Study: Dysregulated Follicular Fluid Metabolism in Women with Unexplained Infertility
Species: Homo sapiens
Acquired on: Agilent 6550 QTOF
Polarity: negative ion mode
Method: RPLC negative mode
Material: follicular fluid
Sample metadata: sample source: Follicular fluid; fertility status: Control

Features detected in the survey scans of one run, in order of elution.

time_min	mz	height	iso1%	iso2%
5.66	452.9997	1.1e3	-	-
5.66	322.1759	1.1e3	-	-
5.66	177.8420	1.1e3	-	-
5.66	410.9979	1.1e3	-	-
5.66	433.0017	1.1e3	-	-
5.66	431.0031	1.0e3	-	-
5.66	594.9727	9.7e2	-	-
5.66	288.9923	8.4e2	-	-
5.66	152.9938	8.0e2	-	-
5.66	142.9475	7.9e2	-	-
5.66	537.1845	6.8e2	-	-
5.66	576.2702	6.4e2	-	-
5.66	875.2219	6.3e2	-	-
5.66	510.2391	6.2e2	-	-
5.66	177.0318	6.0e2	-	-
5.66	156.9547	4.9e2	-	-
5.70	541.0267	2.7e3	-	-
5.70	441.0890	2.2e3	30	62
5.70	815.2592	2.0e3	55	70
5.70	143.1051	1.9e3	-	-
5.70	545.0293	1.9e3	-	-
5.70	507.2392	1.3e3	-	-
5.70	264.9902	1.3e3	-	-
5.70	320.9901	1.3e3	-	-
5.70	462.0817	1.0e3	-	-
5.70	244.9836	1.0e3	-	-
5.70	268.9889	1.0e3	-	-
5.70	160.9142	1.0e3	-	-
5.70	598.9908	9.2e2	-	-
5.70	178.0616	8.9e2	-	-
5.70	279.1574	6.8e2	-	-
5.70	873.2194	6.4e2	-	-
5.70	283.1072	6.0e2	-	-
5.70	491.1067	5.8e2	-	-
5.73	383.1903	2.9e3	-	-
5.73	555.1489	2.3e3	-	-
5.73	415.1969	1.8e3	-	-
5.73	634.2748	1.7e3	-	-
5.73	134.0719	1.7e3	-	-
5.73	132.8805	1.5e3	-	-
